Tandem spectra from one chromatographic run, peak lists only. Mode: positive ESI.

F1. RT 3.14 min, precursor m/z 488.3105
#Peak m/z, norm. int.
117.0735, 5482
139.0731, 6923
153.0543, 9041
201.1351, 7691
205.1262, 5384
206.0880, 5384
230.1170, 7021
257.1052, 7309
277.1067, 6541
287.1017, 6155
323.1431, 6443
327.1545, 6830
345.2207, 5768
365.1669, 6253
366.6721, 5577
366.7054, 5675
377.1607, 6732
381.0710, 5384
383.1719, 5384
391.1971, 5577
403.1872, 5964
413.2660, 10000
437.1732, 7021
442.1603, 6155
447.1743, 5577
459.2471, 5675
470.2798, 5768
471.2895, 9041

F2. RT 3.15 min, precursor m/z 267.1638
#Peak m/z, norm. int.
123.0464, 5092
129.0683, 5943
139.0778, 5092
143.0895, 4903
149.0573, 5189
151.0394, 5566
165.0224, 5469
169.0640, 4903
175.0741, 6789
180.0835, 5469
192.0714, 5566
192.1348, 5846
195.0425, 5000
198.0897, 6132
207.1036, 5754
207.1438, 5189
211.1069, 5000
220.8880, 7829
227.0806, 6789
235.1238, 6320
236.0880, 5469
239.1161, 5280
243.0345, 5280
245.0867, 5377
247.1359, 7166
260.0689, 5658
265.0904, 5566
265.1584, 10000

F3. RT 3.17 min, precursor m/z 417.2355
#Peak m/z, norm. int.
117.0704, 1987
137.0921, 2449
140.0512, 2163
147.1148, 3192
150.0674, 2590
163.1104, 2128
169.1127, 2022
172.1076, 2128
179.0667, 3015
191.0743, 2128
193.1273, 2200
217.0827, 2093
219.0312, 2235
225.0517, 2163
227.1003, 1987
234.1531, 2163
237.9725, 2270
264.0803, 1987
280.1632, 2200
288.0804, 2093
312.1495, 2163
328.1271, 2163
333.6519, 2235
345.0505, 2270
349.2112, 2235
353.3182, 2270
375.1804, 3512
415.2080, 10000

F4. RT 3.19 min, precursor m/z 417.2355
#Peak m/z, norm. int.
121.0257, 3522
135.0744, 2949
137.0943, 2581
139.1152, 2457
149.0936, 3481
158.9656, 2457
162.1381, 2541
170.9952, 2416
197.1193, 2376
209.0240, 2787
215.1076, 2703
222.9662, 2703
230.1198, 2500
241.1289, 2416
243.0984, 3360
247.0659, 3892
249.1444, 2703
251.1212, 4587
265.0837, 4546
319.1222, 2787
319.1613, 2662
328.1197, 2416
333.2096, 2376
343.1884, 2376
356.2533, 2416
370.1506, 2416
373.1667, 2500
415.2090, 10000

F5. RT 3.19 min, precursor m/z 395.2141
#Peak m/z, norm. int.
95.0517, 1752
95.0828, 2025
151.0741, 1752
157.0881, 2025
168.0918, 1904
169.0972, 1813
169.1266, 1873
175.0739, 3535
179.2029, 1933
185.1244, 3081
186.0724, 1904
193.0157, 1752
198.0979, 2477
204.0869, 2025
217.0795, 2870
231.1002, 1994
251.1474, 1813
266.0989, 1783
295.1701, 2508
296.1215, 1873
301.2156, 1904
312.1246, 1843
329.1776, 2598
366.1866, 1994
377.2210, 1933
393.1859, 3323
393.2220, 10000
393.2930, 2236

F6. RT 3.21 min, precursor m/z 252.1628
#Peak m/z, norm. int.
107.0819, 7414
110.1038, 6353
110.9722, 10000
121.0716, 7886
121.1010, 6942
128.1225, 7414
140.0040, 7769
147.1267, 6353
154.9957, 6591
156.1028, 6708
162.0443, 9883
169.0114, 8237
173.1325, 10000
186.0898, 9298
187.1463, 7414
190.0600, 8120
198.0670, 6942
204.1522, 8120
215.0783, 7769
217.0944, 7648
222.0903, 6591
224.1059, 6942
232.0955, 6942
232.1333, 6591
233.1536, 9064
235.1640, 7414
237.0306, 7063
250.1192, 8475

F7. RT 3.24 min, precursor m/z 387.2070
#Peak m/z, norm. int.
121.1002, 2724
131.0635, 3065
141.0848, 2596
147.0810, 4936
151.0765, 2553
165.0249, 3151
174.2159, 2639
175.0089, 2468
175.1050, 2511
187.1356, 2639
191.0686, 2385
194.0763, 2511
199.1190, 2895
227.0825, 2937
247.2100, 2342
249.1006, 2342
258.0858, 2553
272.1265, 2809
283.1293, 4215
295.1533, 2385
302.1454, 2385
303.1204, 2852
304.1402, 2596
304.2043, 2767
343.1502, 10000
371.2259, 2980
385.1646, 3279
385.2058, 4002

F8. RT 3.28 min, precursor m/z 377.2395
#Peak m/z, norm. int.
93.0713, 1363
105.0671, 1405
131.0869, 1551
135.0766, 2748
137.0921, 1321
147.1147, 1804
167.0354, 1321
171.0778, 1426
173.0979, 1845
187.1138, 1572
200.0779, 1468
205.1519, 1321
211.1243, 1447
213.0937, 2034
213.1226, 2495
215.1078, 2286
263.1630, 4990
281.1769, 1845
295.1683, 1342
295.1978, 1783
298.1409, 1741
313.1758, 1762
358.2084, 1677
359.2194, 2328
360.2204, 1677
361.2292, 1741
375.1783, 4529
375.2133, 10000

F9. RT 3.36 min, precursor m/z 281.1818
#Peak m/z, norm. int.
107.0840, 757
111.0426, 1083
123.0429, 2272
123.1147, 631
125.0925, 736
141.0509, 1178
147.1154, 915
149.0936, 894
157.1041, 652
160.0868, 978
163.1102, 831
179.1027, 967
189.1631, 1420
197.1270, 694
199.1459, 810
201.0220, 673
203.1048, 1514
204.1045, 947
207.1664, 851
217.1572, 1787
218.1620, 988
223.1317, 2408
223.1714, 704
235.1691, 2903
247.0409, 757
255.0570, 652
263.1625, 10000
264.1672, 1199

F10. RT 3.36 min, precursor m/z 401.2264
#Peak m/z, norm. int.
133.1337, 404
175.1154, 432
183.1491, 501
196.0721, 745
200.1509, 390
217.0854, 460
221.1415, 411
223.1288, 571
224.1328, 481
267.1194, 411
272.0933, 404
277.1396, 404
305.2081, 411
313.1815, 397
319.1143, 487
321.1649, 10000
322.1678, 2395
323.1302, 550
323.1685, 494
325.1400, 432
335.1293, 620
337.1238, 648
343.1747, 404
355.1384, 453
360.1936, 439
382.2176, 404
399.2559, 494
399.2917, 801

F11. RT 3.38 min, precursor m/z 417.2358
#Peak m/z, norm. int.
133.0672, 820
162.0926, 820
163.1230, 864
174.0242, 864
196.0388, 907
203.1100, 993
245.1458, 907
263.0947, 1152
293.1413, 1828
294.1472, 1152
310.1167, 935
311.1494, 1712
317.0954, 907
319.1252, 1295
321.1671, 2015
329.1637, 1108
330.9996, 849
337.1320, 3023
343.1507, 1396
355.1447, 3728
356.1465, 1698
369.1884, 950
373.1499, 921
378.1585, 1122
399.2163, 1209
406.7115, 950
415.1473, 2001
415.2069, 10000

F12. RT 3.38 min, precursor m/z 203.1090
#Peak m/z, norm. int.
91.0546, 6051
115.9992, 7369
117.0240, 8158
117.0735, 7104
121.0739, 5129
123.1214, 9341
124.0596, 6186
128.0393, 5656
134.9750, 7628
137.9978, 5921
144.0362, 6315
147.0810, 7234
147.1196, 5921
148.0893, 10000
148.1183, 5262
149.0597, 6975
153.0247, 5656
155.0404, 5262
155.1023, 6315
159.1740, 6975
161.0579, 9470
162.9699, 6315
165.1170, 6580
174.0557, 5789
185.0910, 8022
187.1600, 7763
189.0709, 4735
190.0959, 8682

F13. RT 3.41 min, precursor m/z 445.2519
#Peak m/z, norm. int.
107.0841, 6266
130.0742, 7590
144.9981, 6748
155.0816, 7590
168.1099, 7471
175.0417, 7352
208.1445, 7233
221.0477, 7714
223.0555, 6266
227.0535, 6386
235.0706, 6386
262.1528, 7109
267.9920, 6386
286.1008, 7833
294.1078, 8076
297.1466, 6266
304.1209, 7590
306.1634, 7590
314.1763, 6266
327.1544, 10000
339.1421, 6266
357.1858, 7233
371.1548, 6266
397.1947, 7590
403.1630, 6266
426.1817, 7109
442.1971, 6266
443.2390, 7714

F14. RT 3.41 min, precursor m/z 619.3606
#Peak m/z, norm. int.
133.1039, 711
135.0791, 711
184.1201, 725
211.0982, 753
241.0217, 837
249.0817, 795
251.0141, 767
261.0744, 906
289.0744, 753
292.1892, 1060
303.8364, 767
321.1675, 10000
322.1691, 4463
328.1631, 892
329.0435, 767
332.6710, 725
333.2025, 725
341.1169, 753
373.0937, 879
382.7007, 837
389.1361, 920
417.1861, 781
456.1810, 823
481.2834, 809
482.2620, 892
515.7133, 725
573.2300, 725
617.2935, 795

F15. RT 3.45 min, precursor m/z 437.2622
#Peak m/z, norm. int.
129.0184, 1813
151.0343, 2380
155.0823, 2097
167.0714, 2691
182.9955, 1700
189.0939, 1842
194.0900, 1700
197.9577, 1870
223.0969, 1700
231.1050, 1671
239.0919, 3145
246.1236, 2946
261.0998, 1757
267.1160, 2237
279.1249, 1955
290.1410, 1842
293.1305, 1728
308.1553, 2749
335.1619, 1785
349.1600, 7591
379.1999, 1927
385.1921, 1870
396.1320, 2012
402.2200, 1842
408.2458, 1728
418.2338, 2352
434.2251, 6090
435.2307, 10000

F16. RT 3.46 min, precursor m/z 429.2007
#Peak m/z, norm. int.
67.9824, 5937
133.0632, 10000
133.0992, 6155
151.0123, 6155
195.0255, 5498
196.0720, 6048
197.1492, 5609
236.1182, 6266
250.1065, 6266
262.1107, 5826
263.1299, 5498
268.2036, 5715
284.1613, 5715
289.2839, 6048
291.1488, 8903
314.1813, 5937
321.2018, 7034
347.2385, 6155
348.1515, 6594
374.1743, 5609
387.1242, 5826
388.0999, 6705
391.2066, 6048
393.2770, 6155
409.2236, 6155
421.2077, 6816
423.1461, 7473
426.2436, 6488

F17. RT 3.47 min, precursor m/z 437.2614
#Peak m/z, norm. int.
125.0612, 1201
147.0422, 1122
171.1070, 1143
177.0406, 1162
188.8463, 1162
195.0255, 1162
219.0938, 1418
221.0759, 1143
222.1021, 1240
224.1237, 1221
225.1110, 1871
235.0886, 1162
245.0769, 1280
252.2135, 1122
255.1776, 1162
336.1829, 1201
337.1543, 1201
338.1710, 1201
349.1593, 2817
351.1496, 1418
381.2360, 1162
389.1921, 2778
390.1941, 2324
419.2381, 2009
433.2486, 1182
434.2209, 2522
434.2563, 1418
435.2349, 10000

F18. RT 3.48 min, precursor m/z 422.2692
#Peak m/z, norm. int.
122.0701, 2130
125.0546, 2281
133.1014, 2206
137.0569, 3081
149.0595, 2281
163.0745, 2320
169.1047, 2244
177.0909, 2359
180.0938, 2510
185.1313, 2472
205.1572, 2281
217.0970, 2281
223.0866, 2244
228.1041, 2472
231.0998, 2434
250.1442, 2281
252.0144, 2281
299.0913, 2206
313.1740, 3498
315.1805, 2168
327.1035, 2891
335.1523, 3004
347.1865, 2244
374.2104, 2168
419.2325, 10000
419.2729, 2625
419.3470, 2320
420.2316, 6466

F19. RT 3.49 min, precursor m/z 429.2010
#Peak m/z, norm. int.
117.0669, 5247
120.8811, 5147
123.0749, 5544
135.0419, 5443
139.0728, 5443
143.0702, 7325
201.1657, 5644
205.1160, 6830
225.0991, 5147
227.0352, 5247
237.1377, 5544
238.0765, 5644
247.1345, 5938
259.0936, 5443
271.1221, 5247
283.0853, 6139
293.1388, 5247
304.1205, 5147
317.1729, 5147
321.1945, 6036
325.1841, 5147
336.8437, 5443
337.1374, 5147
349.1660, 10000
387.1744, 8021
426.2507, 7624
427.2087, 9603
427.2552, 5644

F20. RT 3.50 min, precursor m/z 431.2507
#Peak m/z, norm. int.
131.0703, 2008
134.9286, 2152
144.0767, 2152
145.0842, 2080
149.0623, 2403
151.0710, 3658
178.1042, 2366
185.1179, 2403
215.0900, 2403
218.1041, 2475
225.0634, 2296
263.1210, 5198
264.0671, 2617
291.0708, 2043
298.1319, 2115
310.9231, 2187
333.1899, 2187
353.1832, 2296
356.1030, 2331
368.3263, 2080
371.1798, 2977
376.1483, 2115
385.1582, 4051
390.1913, 2115
393.2600, 2331
413.1797, 2366
429.1828, 10000
429.2383, 3191

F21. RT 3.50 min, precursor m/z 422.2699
#Peak m/z, norm. int.
111.0771, 1524
145.1034, 1477
165.0964, 1334
179.0984, 1357
183.1145, 1357
192.0904, 1262
193.0931, 1381
211.1559, 1286
215.0754, 1381
219.0664, 2381
233.0486, 1262
237.1117, 1572
238.0674, 1453
239.1038, 1477
283.0520, 1309
288.9152, 1286
291.0810, 1405
317.0952, 1357
320.1647, 1309
341.2142, 1357
375.1940, 1477
376.8125, 1429
377.1989, 1309
407.2091, 1357
407.2385, 1286
416.7144, 1309
419.2377, 10000
420.2457, 5120

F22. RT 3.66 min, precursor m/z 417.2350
#Peak m/z, norm. int.
109.1038, 893
113.0641, 1133
137.1271, 1021
148.1185, 1053
158.1037, 909
162.9707, 941
174.0637, 909
175.0998, 1116
190.0713, 973
205.0807, 1500
209.0962, 1005
209.1516, 1133
210.1074, 925
217.1121, 925
233.1168, 2919
234.1106, 1324
265.1003, 893
265.1826, 925
305.1286, 1276
338.0986, 1069
350.1120, 925
357.1559, 1149
394.6605, 941
399.2188, 989
401.2203, 1404
402.1449, 957
414.2322, 925
415.2076, 10000

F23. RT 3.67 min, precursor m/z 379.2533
#Peak m/z, norm. int.
119.0871, 813
122.0593, 828
131.0864, 844
145.0948, 1212
152.0784, 966
160.1197, 844
171.0778, 1503
186.0989, 844
201.1041, 889
201.1238, 859
211.1475, 981
216.1454, 859
232.1171, 889
241.1641, 920
257.0478, 844
271.0965, 1196
297.1850, 828
310.1275, 936
311.1553, 828
313.1385, 951
313.1754, 1074
315.2041, 844
332.7148, 889
344.2305, 844
345.2097, 889
359.1938, 874
371.6921, 981
377.2286, 10000

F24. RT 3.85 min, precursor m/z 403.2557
#Peak m/z, norm. int.
109.0620, 387
121.1089, 443
143.0703, 436
144.0624, 415
145.0363, 541
176.0807, 457
179.1177, 541
195.1146, 380
211.1443, 387
256.1261, 380
284.1346, 380
286.1646, 387
298.1628, 408
309.2164, 387
315.1842, 373
323.2133, 464
339.1859, 394
344.6722, 380
357.1667, 541
359.1753, 443
369.1866, 387
387.2536, 548
388.3197, 387
399.2151, 647
400.1711, 380
400.2148, 710
401.1511, 429
401.2294, 10000

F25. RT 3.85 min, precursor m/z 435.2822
#Peak m/z, norm. int.
138.0281, 1777
138.0655, 1633
161.1260, 1633
162.0672, 1548
235.1012, 1548
279.1214, 2035
279.1466, 1519
281.1199, 1691
293.1731, 1490
295.1530, 1490
299.1569, 1461
305.1316, 1891
307.1654, 1633
319.1826, 1461
352.1889, 1461
353.1084, 1977
356.1907, 1461
359.2197, 1461
361.2293, 1662
387.0735, 1490
387.1841, 1604
389.1933, 1662
399.2076, 7108
400.2178, 2321
401.2276, 6820
404.1624, 1490
432.2386, 3381
433.2553, 10000

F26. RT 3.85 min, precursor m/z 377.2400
#Peak m/z, norm. int.
121.1001, 4396
135.0795, 6628
143.0697, 6051
153.0960, 4206
155.0809, 5098
157.0957, 5224
161.1310, 3824
183.1151, 4461
185.1284, 4014
195.0979, 3759
204.1750, 3886
215.0375, 4334
217.1574, 4714
220.1430, 4269
238.1074, 3824
241.1872, 3951
243.2018, 4969
285.2193, 10000
288.1714, 3696
313.1916, 3886
315.1983, 4714
329.1707, 4334
336.4058, 3759
341.2067, 4334
343.2263, 4461
359.2215, 4589
375.1789, 4334
375.2227, 9490

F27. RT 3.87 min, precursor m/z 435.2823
#Peak m/z, norm. int.
121.0235, 1105
124.0484, 1030
207.1377, 2229
209.0355, 1030
209.1103, 1442
223.0822, 1049
223.1280, 1255
233.0730, 1049
242.0764, 1386
271.1453, 1311
273.1416, 1161
277.1131, 1180
280.1696, 1237
283.1759, 1386
315.0712, 1049
345.1834, 1011
351.1781, 1217
355.1972, 2434
357.1743, 1124
367.0555, 1198
367.1813, 1105
389.6505, 1049
399.2170, 3521
401.2240, 2415
415.2116, 1648
432.2090, 1217
432.2462, 1217
433.2523, 10000

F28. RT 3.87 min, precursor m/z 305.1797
#Peak m/z, norm. int.
105.0669, 5302
129.0682, 7829
133.0671, 6746
139.0260, 5541
157.0118, 5663
159.9735, 5423
177.0169, 5423
187.1109, 6627
200.1143, 6746
205.0633, 5663
219.1018, 6385
222.1260, 6266
226.0618, 5781
227.1104, 5781
229.0733, 5302
230.0503, 5781
245.0117, 6142
249.1004, 5541
250.1161, 6746
251.0928, 6142
259.0778, 5302
268.0994, 6024
276.9408, 5663
283.1726, 6024
288.1985, 6385
292.0700, 5663
303.1451, 5905
303.2308, 10000

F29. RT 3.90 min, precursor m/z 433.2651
#Peak m/z, norm. int.
115.0366, 1645
124.0442, 1677
165.1299, 1708
183.1089, 1738
209.0789, 1738
221.1011, 1925
226.9517, 1770
227.1107, 1708
263.0843, 1677
276.1765, 1645
293.1282, 1677
294.9654, 2018
305.1342, 1645
321.1310, 1708
333.2232, 1863
353.0453, 1738
355.1916, 2731
362.1988, 1677
376.1835, 1645
382.1208, 1832
389.2103, 1738
397.1831, 1645
399.2140, 3510
400.2201, 1677
411.2117, 1832
415.2036, 2173
430.9946, 1893
431.2359, 10000

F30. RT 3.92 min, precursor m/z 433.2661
#Peak m/z, norm. int.
95.0518, 2240
116.0678, 2601
153.0878, 2880
169.1179, 2280
172.9572, 2641
180.0748, 2160
187.1465, 2160
193.1265, 2720
215.1019, 3200
218.0603, 2401
329.3143, 2401
333.0088, 2561
338.1496, 2960
347.1395, 3080
351.1740, 2441
355.1835, 6042
356.1820, 2601
361.8919, 2521
367.2409, 2240
371.1549, 2840
376.2027, 2200
381.2030, 2920
387.1740, 2840
390.1696, 3361
399.2137, 4802
407.3059, 2441
415.2494, 2960
431.2410, 10000

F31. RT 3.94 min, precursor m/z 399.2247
#Peak m/z, norm. int.
97.0629, 5498
107.0510, 5601
133.0992, 5900
143.0736, 5498
151.0393, 5498
163.0772, 6502
167.0921, 5701
175.0759, 10000
193.0878, 5801
217.0971, 6701
229.1034, 5701
246.1189, 6100
257.1272, 6701
277.1627, 6598
281.0164, 6399
297.1807, 5399
305.0551, 5801
309.1744, 5601
313.1792, 5701
323.2201, 5399
333.2037, 5701
343.1857, 7402
361.2482, 5498
369.2054, 9100
376.8396, 5701
379.1783, 6701
379.2776, 5299
383.2143, 8502

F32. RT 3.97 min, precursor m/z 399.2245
#Peak m/z, norm. int.
70.9517, 5833
136.9919, 5278
142.0817, 4814
143.0632, 5646
145.0819, 5833
159.1152, 5091
171.1011, 9536
173.1326, 5183
181.0920, 5000
189.1256, 5278
203.0675, 5000
219.1814, 5646
225.0874, 5278
239.1221, 4905
245.1676, 5183
253.1883, 4905
269.1877, 6570
288.8375, 4905
291.1627, 5000
293.2039, 6293
294.1248, 5183
295.0403, 5555
319.1377, 10000
344.1489, 4905
345.1429, 5278
356.1808, 5833
381.2106, 4905
397.1968, 5183

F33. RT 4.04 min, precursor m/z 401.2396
#Peak m/z, norm. int.
143.0896, 3311
152.0441, 3702
162.9708, 3311
171.0753, 4285
188.1254, 3377
197.1525, 4026
199.1698, 4026
207.1410, 3440
224.1123, 4092
235.1655, 4351
238.1355, 3377
239.0270, 3311
285.0854, 3311
286.1786, 3572
289.1932, 3377
295.1467, 4677
312.0865, 3506
332.4028, 3636
339.6669, 4155
343.6585, 3896
351.1110, 4545
355.6794, 3506
377.1804, 3506
381.2500, 3962
385.1950, 3896
388.1439, 3962
399.2145, 10000
399.3102, 3832

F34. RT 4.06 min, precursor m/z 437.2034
#Peak m/z, norm. int.
101.0626, 480
113.0580, 439
121.0239, 521
144.0820, 431
151.0324, 513
151.0789, 447
171.0391, 529
216.0872, 496
241.1614, 456
266.0900, 610
271.9464, 464
286.8797, 553
314.1860, 488
342.2178, 439
351.1487, 480
356.1567, 496
361.2304, 439
362.1692, 456
363.2171, 1318
377.1886, 439
387.6701, 513
399.2151, 10000
400.2184, 4988
402.2254, 456
434.2608, 529
435.1951, 1554
435.2368, 1887
435.2703, 3474

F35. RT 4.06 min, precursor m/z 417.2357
#Peak m/z, norm. int.
104.0801, 2967
119.0837, 4737
141.0685, 3013
144.1106, 2678
151.0715, 2393
153.1261, 2585
164.1189, 2824
181.0895, 2824
194.1267, 2488
199.0745, 2871
201.0367, 3013
208.1048, 3444
227.0871, 2585
231.1481, 2440
234.0440, 2488
235.0987, 2585
237.1079, 4259
250.1074, 2536
275.9555, 2824
315.1923, 2678
323.1106, 2585
323.1356, 2871
340.8752, 2678
352.9076, 3159
363.7162, 2440
371.1827, 3397
382.7053, 3348
415.2095, 10000

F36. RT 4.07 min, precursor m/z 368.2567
#Peak m/z, norm. int.
93.0696, 5256
113.0537, 8558
130.0723, 4660
131.0821, 4237
135.0100, 4493
135.1210, 5593
136.9410, 5510
139.0757, 4237
143.0874, 6269
164.1138, 4407
185.0752, 5170
194.0768, 6359
196.1089, 4830
199.1256, 4660
207.1756, 5340
209.0992, 4407
220.1053, 5340
233.1040, 6019
277.1835, 4407
278.9857, 4660
287.0921, 5170
296.1395, 4917
301.1924, 4830
323.0819, 5510
331.3372, 4407
345.2288, 4660
349.2330, 10000
350.2687, 6186

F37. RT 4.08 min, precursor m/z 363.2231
#Peak m/z, norm. int.
109.0665, 509
113.0600, 409
121.0982, 703
149.0988, 416
151.1069, 409
161.0877, 423
161.1238, 409
169.0987, 710
179.1082, 681
181.0966, 624
199.1193, 438
219.0345, 416
221.1961, 438
236.0883, 481
240.1485, 473
247.1322, 502
297.1870, 538
299.1988, 947
313.1776, 488
319.2260, 761
330.2655, 452
345.2052, 10000
346.2065, 3077
347.2055, 502
360.2241, 481
361.1565, 602
361.1937, 631
361.2336, 1112

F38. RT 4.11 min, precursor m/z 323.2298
#Peak m/z, norm. int.
119.0814, 704
121.0640, 773
131.0856, 1095
133.1085, 547
137.1301, 802
138.0710, 547
145.0005, 596
151.0717, 557
151.1103, 538
161.1640, 587
163.1107, 919
163.1485, 616
180.1147, 1154
181.1208, 880
189.1218, 831
193.1209, 958
215.0318, 616
218.1367, 538
221.1484, 890
235.1273, 1780
247.0974, 587
269.1271, 606
277.2142, 3685
287.1985, 1173
295.2264, 3178
296.2293, 567
305.2092, 10000
306.2105, 2464

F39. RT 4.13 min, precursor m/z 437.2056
#Peak m/z, norm. int.
119.0478, 1117
139.0338, 1550
173.0800, 1027
176.9876, 937
179.0669, 1045
183.1058, 901
219.0309, 955
221.0382, 1009
239.1741, 1099
251.1589, 1045
278.1010, 973
288.9218, 919
339.1013, 937
341.1311, 1135
359.2081, 937
363.2115, 2848
387.7430, 1027
388.7038, 1244
393.8850, 1027
398.7188, 1045
399.2104, 3676
400.2135, 1063
401.2274, 1495
403.2384, 1027
430.2586, 937
433.2486, 991
435.2217, 2956
435.2704, 10000

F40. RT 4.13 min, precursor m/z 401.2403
#Peak m/z, norm. int.
125.0590, 3000
136.9870, 3936
139.0329, 3334
163.1127, 9201
165.1270, 4003
166.9993, 4335
177.1624, 3469
185.1042, 3334
203.1438, 3202
218.1069, 4268
223.1533, 3667
227.1462, 3000
231.0565, 3000
235.1313, 3202
257.0632, 3202
277.2288, 4066
279.0811, 3334
288.0901, 3000
288.2286, 3000
314.1989, 3067
331.1838, 3868
333.1717, 3202
335.2639, 3469
340.9253, 3000
352.6894, 3801
373.9741, 2935
384.2571, 3202
399.2076, 10000

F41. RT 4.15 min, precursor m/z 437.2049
#Peak m/z, norm. int.
139.0329, 896
188.9804, 965
189.0844, 845
193.0625, 1155
193.9901, 1000
217.1615, 1103
271.0992, 862
277.1414, 1654
280.1294, 827
291.1589, 827
303.1231, 1206
306.1335, 827
309.1160, 1069
318.1982, 879
345.1942, 845
348.1403, 810
353.1680, 845
363.2354, 879
399.2097, 2068
400.2141, 896
401.2288, 2223
402.2315, 810
407.7191, 810
434.2219, 1103
434.3638, 810
435.1440, 1000
435.1794, 1465
435.2690, 10000

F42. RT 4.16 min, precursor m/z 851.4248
#Peak m/z, norm. int.
139.0987, 759
256.1259, 759
287.1349, 717
302.2180, 855
326.0641, 759
350.1597, 690
363.1988, 1007
377.2645, 731
387.8450, 731
389.1945, 704
401.0990, 883
407.2330, 828
413.1950, 676
434.2633, 1089
435.2280, 676
435.2686, 800
437.1913, 10000
438.1936, 2854
439.2013, 1421
442.1763, 745
442.2684, 745
455.1607, 773
477.9788, 717
505.1903, 731
634.7435, 745
643.1755, 759
693.2736, 745
808.9877, 690

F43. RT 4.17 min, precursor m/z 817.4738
#Peak m/z, norm. int.
225.0065, 486
229.0821, 506
235.0856, 467
251.0927, 467
280.2160, 477
305.1696, 477
325.2846, 477
355.1827, 467
373.2086, 564
381.1997, 632
401.2307, 1429
402.2319, 865
403.2406, 2705
404.2514, 798
405.2177, 729
405.2848, 515
405.8204, 477
430.2339, 467
437.1929, 10000
438.1930, 2189
439.2044, 807
473.2779, 555
561.4677, 642
628.5608, 593
648.2684, 545
648.3749, 496
669.2429, 496
712.9479, 477

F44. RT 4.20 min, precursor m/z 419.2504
#Peak m/z, norm. int.
121.0935, 842
139.0330, 901
149.0160, 797
161.1234, 975
191.1591, 827
233.0789, 783
236.1274, 797
244.0592, 945
262.1171, 857
269.0713, 945
283.2193, 797
296.9954, 797
307.1408, 871
307.1827, 827
309.1288, 827
331.1492, 975
331.2201, 842
334.1679, 842
344.1818, 1299
347.1792, 783
362.2285, 857
371.1732, 1270
372.1904, 812
393.0995, 768
403.2459, 1758
405.1841, 768
416.2512, 871
417.2223, 10000

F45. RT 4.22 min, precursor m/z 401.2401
#Peak m/z, norm. int.
107.0490, 1277
117.0712, 1331
123.0440, 1386
131.0042, 1713
168.0737, 1277
191.1399, 1713
197.1183, 1657
199.0739, 1576
199.1076, 1386
207.1463, 1576
219.1135, 2148
229.1425, 1277
233.1120, 1386
261.1095, 1304
263.1240, 2256
285.0646, 1386
293.1390, 1414
316.1637, 1304
324.1407, 1495
327.0867, 1304
343.2299, 1657
354.8871, 1740
357.7273, 1657
383.1636, 1304
383.2181, 1848
387.2535, 1358
393.7075, 1441
399.2093, 10000

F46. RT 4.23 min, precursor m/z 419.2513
#Peak m/z, norm. int.
119.0847, 1420
137.0896, 1420
209.0412, 1511
215.1747, 1390
217.1176, 1904
220.0809, 1420
223.1267, 1420
232.0045, 1481
238.9588, 1481
240.1078, 1451
247.0502, 1692
295.1290, 1330
296.1694, 1632
298.0631, 1330
299.2050, 1330
321.1876, 1330
322.1443, 1360
327.2261, 1511
332.1500, 1390
361.2254, 1814
367.1888, 1451
369.1977, 1420
371.1526, 1692
373.2010, 1330
376.0401, 1692
403.2489, 1934
404.2384, 1662
417.2249, 10000

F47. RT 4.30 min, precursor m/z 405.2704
#Peak m/z, norm. int.
125.0215, 860
140.0419, 826
141.0731, 961
151.0762, 877
152.0220, 979
157.1018, 810
178.1524, 860
197.0882, 945
199.0743, 1029
231.1690, 810
233.0429, 961
239.0239, 810
247.1164, 826
253.1284, 1046
263.1240, 844
295.1809, 844
303.0462, 945
315.3473, 927
319.1120, 995
331.1665, 810
333.2388, 2125
361.1178, 1350
372.1820, 826
388.2537, 927
389.2327, 2361
394.7515, 826
402.2296, 2092
403.2419, 10000

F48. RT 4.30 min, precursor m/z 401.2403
#Peak m/z, norm. int.
123.0774, 1319
137.0573, 1236
138.0564, 1236
143.0682, 1620
146.9822, 1291
151.0836, 1840
154.0731, 1620
159.0763, 1455
160.1173, 1538
161.0580, 1208
167.0898, 1236
188.0981, 1264
188.9206, 1731
199.0013, 1675
202.0847, 1593
209.0790, 1731
245.1149, 1455
251.1469, 1373
252.1225, 1731
262.9852, 1373
277.1301, 1455
277.1759, 2060
289.1421, 1401
319.1796, 1373
340.2026, 1373
348.2043, 1346
384.2560, 1428
399.2078, 10000

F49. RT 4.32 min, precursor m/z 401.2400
#Peak m/z, norm. int.
91.0510, 2311
109.0685, 2454
123.0430, 2548
123.9689, 2359
134.0726, 2973
153.0717, 3020
163.0738, 2736
167.1413, 2406
170.1187, 2500
171.1222, 3066
173.1040, 3398
175.1131, 3726
181.1233, 3963
189.1123, 4294
204.0702, 2311
204.1441, 2643
218.1255, 2643
254.0889, 2878
258.1117, 2832
264.1615, 3066
277.1810, 2454
281.1939, 2454
291.1563, 2548
345.2359, 2595
355.1917, 2359
361.1317, 2359
381.2656, 2548
399.2116, 10000

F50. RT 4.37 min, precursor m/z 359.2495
#Peak m/z, norm. int.
131.0820, 983
133.0998, 1020
139.1479, 1114
142.0721, 1058
145.0602, 1058
147.0784, 1909
184.0983, 1114
188.1167, 1077
192.1482, 964
195.1255, 945
244.7498, 1077
249.1882, 1266
256.1737, 964
276.1958, 1077
279.1542, 1341
286.7168, 1002
297.1847, 1114
306.1579, 1114
313.2119, 1171
323.1952, 964
325.2179, 1002
341.6534, 983
343.2213, 1606
343.2346, 2966
347.6688, 1058
352.3456, 1002
353.1306, 1209
357.2032, 10000

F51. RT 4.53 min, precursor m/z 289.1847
#Peak m/z, norm. int.
111.0458, 9659
119.0415, 7627
129.0729, 10000
141.0163, 7456
145.0988, 6101
149.1254, 6609
150.9930, 7968
161.1301, 8986
164.9483, 7286
175.0922, 7968
185.0640, 8645
191.0879, 8304
207.1409, 7627
210.1047, 7968
214.0273, 9659
214.1514, 8811
227.0987, 7286
242.1511, 9834
245.1241, 7286
250.1164, 8645
252.1318, 8986
255.9035, 8304
264.8702, 7286
268.1421, 7120
273.2044, 7286
287.0714, 6272
287.1498, 7456
287.2603, 6949

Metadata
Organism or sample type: Cyanobacteria
Mass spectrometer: maXis
Preparation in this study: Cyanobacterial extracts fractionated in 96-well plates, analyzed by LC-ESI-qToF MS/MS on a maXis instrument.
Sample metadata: method: LC-ESI-qToF MS/MS, maXis
Dataset: Cyanobacteria
